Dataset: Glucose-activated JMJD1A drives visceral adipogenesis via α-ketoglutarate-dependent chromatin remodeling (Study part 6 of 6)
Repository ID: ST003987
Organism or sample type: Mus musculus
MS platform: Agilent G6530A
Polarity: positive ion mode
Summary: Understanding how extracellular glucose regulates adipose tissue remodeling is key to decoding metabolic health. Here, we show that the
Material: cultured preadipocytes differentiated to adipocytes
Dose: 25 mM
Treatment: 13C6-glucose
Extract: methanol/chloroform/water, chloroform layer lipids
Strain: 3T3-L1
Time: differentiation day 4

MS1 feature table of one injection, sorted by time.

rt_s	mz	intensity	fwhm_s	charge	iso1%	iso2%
710	924.007	2.7e2	11	-	-	-
710	792.630	2.6e2	5	-	-	-
711	280.160	5.2e2	5	-	-	-
711	798.625	3.4e2	13	-	-	-
711	168.124	2.3e2	5	-	-	-
712	225.134	4.1e2	31	-	-	-
712	226.196	3.2e2	9	-	-	-
712	127.112	2.7e2	15	-	-	-
712	367.373	2.4e2	14	-	-	-
713	311.310	3.9e2	8	-	-	-
713	740.554	3.1e2	19	-	-	-
713	188.129	2.5e2	7	-	-	-
713	396.346	2.4e2	6	-	-	-
713	761.605	5.8e2	17	-	-	-
713	780.585	3.8e2	16	1	40	-
713	572.488	3.7e2	9	-	-	-
713	125.070	3.2e2	11	-	-	-
713	296.240	3.2e2	5	-	-	-
713	107.071	2.2e2	17	-	-	-
714	822.632	5.7e2	16	-	-	-
714	794.579	3.1e2	3	-	-	-
714	738.624	3.1e2	9	-	-	-
714	817.638	2.6e2	21	-	-	-
714	130.050	2.4e2	7	-	-	-
714	472.431	2.2e2	6	-	-	-
715	225.129	2.8e2	5	-	-	-
715	365.362	3.5e2	3	-	-	-
716	207.162	3.9e2	16	-	-	-
716	362.340	2.8e2	12	-	-	-
716	757.632	2.5e2	12	-	-	-
716	105.035	2.4e2	8	-	-	-
716	144.102	2.3e2	8	-	-	-
717	738.612	4.1e2	4	-	-	-
717	109.103	3.0e2	5	-	-	-
717	823.640	2.6e2	19	-	-	-
718	756.631	6.0e2	11	-	-	-
718	541.483	3.9e2	7	1	36	-
718	241.213	2.7e2	5	-	-	-
719	122.095	2.4e2	16	-	-	-
719	272.258	2.6e2	35	-	-	-
719	141.117	2.2e2	6	-	-	-
720	237.182	3.8e2	5	-	-	-
720	282.281	2.6e2	7	-	-	-
720	585.518	2.2e2	8	-	-	-
721	365.357	4.1e2	13	-	-	-
721	798.627	2.8e2	9	-	-	-
721	448.289	2.7e2	66	-	-	-
721	163.134	2.4e2	32	-	-	-
721	280.162	4.8e2	7	-	-	-
721	116.106	3.9e2	11	-	-	-
721	308.294	3.5e2	26	-	-	-
721	168.036	3.4e2	20	-	-	-
721	924.010	3.1e2	55	-	-	-
721	155.069	2.2e2	10	-	-	-
722	816.632	7.5e2	6	-	-	-
722	768.549	4.4e2	19	-	-	-
722	826.623	2.3e2	14	-	-	-
723	776.605	4.2e2	8	-	-	-
723	419.315	3.3e2	23	-	-	-
723	1492.122	5.7e2	11	-	-	-
723	1498.105	3.8e2	7	1	84	68
723	255.226	2.8e2	7	-	-	-
723	283.264	2.7e2	32	-	-	-
723	209.197	2.6e2	9	-	-	-
723	114.108	2.2e2	9	-	-	-
724	426.366	3.6e2	50	-	-	-
724	111.090	3.4e2	30	-	-	-
724	248.163	3.1e2	23	-	-	-
724	1494.122	2.5e2	9	-	-	-
724	388.270	2.3e2	20	-	-	-
724	202.144	2.7e2	4	-	-	-
724	567.549	2.5e2	11	-	-	-
724	241.214	2.4e2	13	-	-	-
724	777.616	2.3e2	5	-	-	-
724	282.273	2.2e2	3	-	-	-
725	761.591	4.4e2	32	1	61	-
725	226.200	3.0e2	27	-	-	-
725	758.571	3.0e2	12	-	-	-
725	606.551	2.8e2	12	-	-	-
726	548.538	7.6e2	9	1	53	-
726	174.126	3.7e2	27	-	-	-
726	155.106	2.9e2	13	-	-	-
726	730.568	2.9e2	7	-	-	-
726	222.110	2.2e2	12	-	-	-
726	566.549	6.7e2	9	-	-	-
726	1493.122	6.4e2	9	-	-	-
726	101.108	6.4e2	52	-	-	-
726	717.567	2.7e2	5	-	-	-
726	734.566	2.4e2	29	-	-	-
726	175.160	2.2e2	6	-	-	-
727	311.312	3.7e2	21	-	-	-
727	280.165	3.4e2	12	-	-	-
727	150.025	3.2e2	29	-	-	-
727	127.113	3.1e2	19	-	-	-
727	1516.117	2.3e2	8	1	60	-
728	774.647	5.2e2	15	-	-	-
728	561.481	3.0e2	9	-	-	-
728	209.201	2.8e2	13	-	-	-
728	596.527	2.6e2	6	-	-	-
728	605.548	4.5e2	17	-	-	-
728	219.175	2.8e2	7	-	-	-
728	448.284	2.3e2	9	-	-	-
728	415.305	2.3e2	11	-	-	-
728	769.550	2.1e2	14	-	-	-
729	532.438	6.4e2	11	1	42	-
729	168.121	2.3e2	5	-	-	-
729	269.243	2.2e2	9	-	-	-
730	786.652	2.4e2	5	-	-	-
730	127.082	2.3e2	74	-	-	-
731	772.583	6.6e2	19	-	-	-
731	387.274	6.5e2	46	-	-	-
731	101.068	3.6e2	26	-	-	-
732	515.411	6.9e2	11	1	37	-
732	393.291	2.9e2	15	-	-	-
732	366.372	7.0e2	118	-	-	-
732	420.232	3.6e2	35	-	-	-
732	125.070	2.7e2	5	-	-	-
733	269.214	5.3e2	50	-	-	-
733	524.539	2.8e2	6	-	-	-
733	730.551	2.7e2	11	-	-	-
734	716.556	7.8e2	14	1	46	34
734	749.608	3.4e2	5	-	-	-
734	109.101	3.2e2	35	-	-	-
734	373.259	2.9e2	39	-	-	-
734	125.098	2.4e2	7	-	-	-
735	269.218	3.4e2	5	-	-	-
736	207.157	3.3e2	5	-	-	-
736	105.065	3.0e2	9	-	-	-
736	261.145	2.3e2	9	-	-	-
736	149.062	2.2e2	4	-	-	-
736	203.127	2.2e2	5	-	-	-
736	127.112	2.5e2	13	-	-	-
737	798.619	5.8e2	16	-	-	-
737	426.364	4.0e2	13	-	-	-
737	467.498	2.6e2	11	-	-	-
737	448.294	2.4e2	7	-	-	-
738	803.634	5.5e2	35	-	-	-
738	780.583	5.8e2	21	-	-	-
738	225.132	4.2e2	8	-	-	-
738	740.557	4.1e2	12	-	-	-
738	396.352	3.6e2	47	-	-	-
738	122.097	3.4e2	34	-	-	-
738	339.287	2.6e2	3	-	-	-
738	127.081	2.6e2	10	-	-	-
738	300.253	2.2e2	14	-	-	-
738	750.617	2.2e2	12	-	-	-
739	600.512	3.8e2	15	-	-	-
739	285.242	3.7e2	13	-	-	-
739	613.556	3.4e2	8	-	-	-
740	774.602	2.2e2	11	-	-	-
740	628.531	4.7e2	13	1	65	-
740	107.071	3.3e2	9	-	-	-
741	589.478	7.4e2	9	1	34	-
741	296.243	4.6e2	24	-	-	-
741	640.551	4.6e2	9	-	-	-
741	684.557	4.0e2	11	-	-	-
741	448.286	2.8e2	9	-	-	-
741	733.553	2.8e2	28	-	-	-
742	209.201	3.0e2	11	-	-	-
742	605.454	2.9e2	10	-	-	-
742	235.168	2.2e2	13	-	-	-
742	611.533	5.1e2	13	-	-	-
743	111.088	4.4e2	19	-	-	-
743	311.308	3.9e2	7	-	-	-
743	142.122	3.3e2	20	-	-	-
744	401.290	4.5e2	48	-	-	-
744	854.059	2.8e2	111	-	-	-
744	139.118	2.5e2	5	-	-	-
744	782.654	2.2e2	11	-	-	-
745	114.093	2.2e2	29	-	-	-
746	226.200	3.0e2	32	-	-	-
746	117.092	2.9e2	11	-	-	-
746	472.439	2.3e2	17	-	-	-
746	116.106	4.6e2	9	-	-	-
746	393.290	3.3e2	10	-	-	-
746	282.277	2.9e2	17	-	-	-
746	139.078	2.4e2	5	-	-	-
747	804.600	3.2e2	11	-	-	-
747	253.211	2.8e2	5	-	-	-
747	472.432	2.3e2	9	-	-	-
748	206.150	2.3e2	14	-	-	-
748	424.266	2.2e2	29	-	-	-
748	427.377	7.7e2	72	-	-	-
748	784.583	4.4e2	13	-	-	-
748	373.257	2.8e2	35	-	-	-
748	419.316	2.8e2	12	-	-	-
748	139.120	2.3e2	7	-	-	-
749	296.242	4.7e2	30	-	-	-
749	225.133	3.4e2	7	-	-	-
750	174.128	4.5e2	19	-	-	-
750	117.096	2.6e2	7	-	-	-
750	125.097	2.2e2	11	-	-	-
750	742.575	2.2e2	17	-	-	-
750	773.616	7.3e2	21	-	-	-
751	109.074	2.9e2	17	-	-	-
751	155.104	2.7e2	8	-	-	-
752	388.271	3.2e2	22	-	-	-
752	150.025	3.0e2	12	-	-	-
752	237.179	2.9e2	14	-	-	-
752	825.662	2.5e2	13	-	-	-
752	428.382	2.2e2	8	-	-	-
753	185.115	3.7e2	19	-	-	-
753	448.285	2.4e2	31	-	-	-
753	115.076	2.3e2	12	-	-	-
753	308.294	2.2e2	13	-	-	-
754	127.080	2.8e2	8	-	-	-
754	413.265	2.3e2	13	-	-	-
754	824.648	3.7e2	16	-	-	-
754	111.087	3.3e2	9	-	-	-
754	653.547	2.5e2	7	-	-	-
754	107.070	2.2e2	13	-	-	-
755	249.203	2.7e2	12	-	-	-
755	183.089	2.3e2	7	-	-	-
756	172.146	6.2e2	70	-	-	-
756	280.161	4.5e2	32	-	-	-
756	841.647	3.2e2	13	-	-	-
756	125.068	2.6e2	8	-	-	-
756	574.549	2.2e2	4	-	-	-
756	746.575	4.5e2	11	-	-	-
756	814.631	2.4e2	7	-	-	-
757	799.662	7.6e2	23	-	-	-
758	613.551	3.6e2	17	-	-	-
758	1194.809	3.5e2	10	1	83	35
758	155.108	2.6e2	8	-	-	-
759	756.582	5.4e2	23	-	-	-
759	339.286	4.4e2	10	-	-	-
759	207.161	3.5e2	25	-	-	-
759	105.034	2.7e2	34	-	-	-
759	155.073	2.3e2	10	-	-	-
759	149.063	2.2e2	8	-	-	-
760	101.065	3.2e2	5	-	-	-
760	239.151	2.4e2	3	-	-	-
760	153.092	2.2e2	13	-	-	-
761	105.067	4.0e2	21	-	-	-
761	574.549	2.7e2	4	1	49	-
762	177.111	2.4e2	3	-	-	-
762	704.554	4.3e2	14	1	40	-
762	225.133	3.4e2	7	-	-	-
762	415.305	2.3e2	42	-	-	-
762	594.516	2.2e2	8	-	-	-
763	241.213	2.8e2	24	-	-	-
763	188.128	2.3e2	9	-	-	-
763	153.095	2.2e2	7	-	-	-
764	255.232	3.9e2	74	-	-	-
764	111.090	3.8e2	10	-	-	-
764	593.511	3.1e2	11	-	-	-
764	424.259	2.3e2	7	-	-	-
764	575.502	3.8e2	12	-	-	-
764	127.085	3.5e2	8	-	-	-
764	615.496	3.1e2	9	-	-	-
765	772.601	7.9e2	7	-	-	-
765	297.243	2.8e2	14	-	-	-
765	388.264	2.7e2	9	-	-	-
765	155.070	2.6e2	13	-	-	-
765	638.552	2.5e2	14	-	-	-
766	187.128	7.7e2	92	-	-	-
766	269.216	4.9e2	20	-	-	-
766	658.536	3.0e2	9	-	-	-
766	188.133	2.5e2	6	-	-	-
766	300.288	2.2e2	7	-	-	-
766	778.573	2.2e2	13	-	-	-
766	854.068	2.2e2	3	-	-	-
766	757.591	2.2e2	5	-	-	-
767	172.147	5.3e2	17	-	-	-
767	652.546	4.5e2	19	1	39	-
767	219.174	4.1e2	17	-	-	-
767	791.621	2.6e2	5	-	-	-
767	127.112	2.4e2	11	-	-	-
767	828.643	2.2e2	25	-	-	-
768	573.526	5.4e2	11	1	23	-
768	798.628	4.4e2	12	-	-	-
768	239.149	2.7e2	4	-	-	-
768	775.637	7.8e2	25	1	28	-
768	139.119	2.4e2	5	-	-	-
768	210.115	2.2e2	4	-	-	-
769	187.129	6.4e2	7	-	-	-
769	283.264	2.8e2	19	-	-	-
770	133.085	3.3e2	30	-	-	-
770	141.093	2.7e2	3	-	-	-
772	299.258	4.8e2	10	-	-	-
772	586.510	4.1e2	4	-	-	-
772	428.378	2.9e2	5	-	-	-
772	651.527	2.6e2	13	-	-	-
772	314.277	2.3e2	12	-	-	-
772	149.061	2.3e2	11	-	-	-
772	101.106	4.8e2	6	-	-	-
772	841.647	3.1e2	8	-	-	-
772	143.118	2.8e2	5	-	-	-
772	188.127	2.4e2	7	-	-	-
773	586.500	3.5e2	5	-	-	-
773	107.070	3.4e2	6	-	-	-
774	269.245	2.5e2	16	-	-	-
774	282.275	2.4e2	11	-	-	-
774	225.134	2.6e2	10	-	-	-
774	612.535	2.3e2	5	-	-	-
775	634.537	4.6e2	10	-	-	-
775	635.542	3.1e2	9	-	-	-
775	874.651	2.4e2	11	1	44	-
776	840.646	5.0e2	15	1	54	-
777	313.326	3.0e2	21	-	-	-
777	226.197	2.8e2	3	-	-	-
777	185.119	2.5e2	5	-	-	-
778	791.634	4.8e2	11	-	-	-
778	798.625	4.0e2	8	-	-	-
778	241.214	3.2e2	6	-	-	-
778	734.565	2.5e2	7	-	-	-
778	127.115	2.5e2	5	-	-	-
779	609.601	4.2e2	5	-	-	-
780	610.616	7.3e2	9	1	48	-
780	1228.009	7.1e2	5	1	76	41
780	209.201	3.0e2	31	-	-	-
780	607.391	2.5e2	5	-	-	-
781	736.520	3.7e2	9	-	-	-
782	694.494	5.5e2	7	1	52	-
782	1325.890	4.1e2	5	1	70	46
782	282.273	2.8e2	5	-	-	-
782	751.514	2.5e2	5	-	-	-
782	783.491	2.4e2	3	-	-	-
782	738.519	4.0e2	8	-	-	-
782	111.089	2.9e2	5	-	-	-
782	324.232	2.6e2	11	-	-	-
782	101.067	2.6e2	3	-	-	-
782	734.575	2.5e2	7	-	-	-
782	1342.927	2.2e2	4	1	74	43
783	365.359	4.9e2	80	-	-	-
783	790.626	3.7e2	3	-	-	-
783	607.384	2.6e2	6	-	-	-
783	241.216	2.4e2	6	-	-	-
783	1326.886	2.4e2	5	-	-	-
783	404.234	2.4e2	25	-	-	-
783	752.551	2.4e2	7	-	-	-
784	308.294	3.2e2	31	-	-	-
784	758.571	2.9e2	12	-	-	-
784	178.123	2.3e2	14	-	-	-
785	800.650	5.3e2	26	-	-	-
785	296.244	4.3e2	7	-	-	-
786	1142.956	2.9e2	5	1	100	-
786	866.655	2.6e2	11	-	-	-
786	611.552	7.3e2	8	-	-	-
786	365.362	3.2e2	5	-	-	-
787	269.214	5.1e2	31	-	-	-
787	226.199	3.5e2	5	-	-	-
787	219.172	2.8e2	5	-	-	-
787	801.657	2.7e2	14	1	45	-
787	581.515	2.6e2	5	-	-	-
788	448.285	2.5e2	18	-	-	-
788	960.010	2.2e2	7	1	79	-
788	524.546	6.0e2	9	-	-	-
788	329.159	4.4e2	76	-	-	-
788	401.289	4.0e2	28	-	-	-
788	848.646	3.9e2	9	1	69	-
788	163.134	3.1e2	32	-	-	-
788	748.588	2.5e2	11	-	-	-
788	145.100	2.3e2	7	-	-	-
788	625.536	2.2e2	7	-	-	-
788	124.093	2.2e2	17	-	-	-
788	822.627	2.2e2	10	1	56	-
789	248.164	3.5e2	48	-	-	-
789	205.145	2.4e2	17	-	-	-
789	300.254	2.4e2	29	-	-	-
790	757.591	7.6e2	11	-	-	-
790	786.598	2.7e2	10	-	-	-
790	105.034	2.6e2	9	-	-	-
790	369.351	2.5e2	7	-	-	-
790	508.579	5.1e2	7	1	37	-
790	301.216	4.1e2	5	-	-	-
790	789.631	3.6e2	9	-	-	-
790	141.113	2.2e2	15	-	-	-
791	155.069	3.5e2	9	-	-	-
792	339.345	7.1e2	169	-	-	-
792	111.088	3.4e2	14	-	-	-
792	768.587	3.4e2	9	1	63	-
792	444.397	3.0e2	4	-	-	-
792	114.092	2.4e2	15	-	-	-
792	818.652	6.7e2	15	-	-	-
792	788.627	5.9e2	11	-	-	-
792	297.245	4.1e2	9	-	-	-
792	117.094	2.2e2	15	-	-	-
793	824.647	6.6e2	7	1	58	-
793	199.172	4.6e2	15	-	-	-
793	525.565	4.5e2	5	-	-	-
793	362.340	3.3e2	12	-	-	-
793	825.644	2.8e2	13	-	-	-
793	241.214	2.4e2	10	-	-	-
793	149.060	2.3e2	7	-	-	-
793	300.282	2.2e2	9	-	-	-
793	746.566	2.1e2	11	-	-	-
793	789.675	6.7e2	4	1	35	-
793	172.145	5.2e2	17	-	-	-
793	758.590	4.7e2	13	-	-	-
793	636.555	4.0e2	11	-	-	-
793	807.604	3.0e2	2	-	-	-
793	840.699	2.8e2	8	-	-	-
793	143.117	2.2e2	17	-	-	-
794	637.566	5.3e2	7	-	-	-
794	202.147	2.5e2	30	-	-	-
794	155.107	2.4e2	19	-	-	-
795	509.493	4.3e2	6	1	46	-
795	188.131	3.2e2	29	-	-	-
795	283.266	3.0e2	11	-	-	-
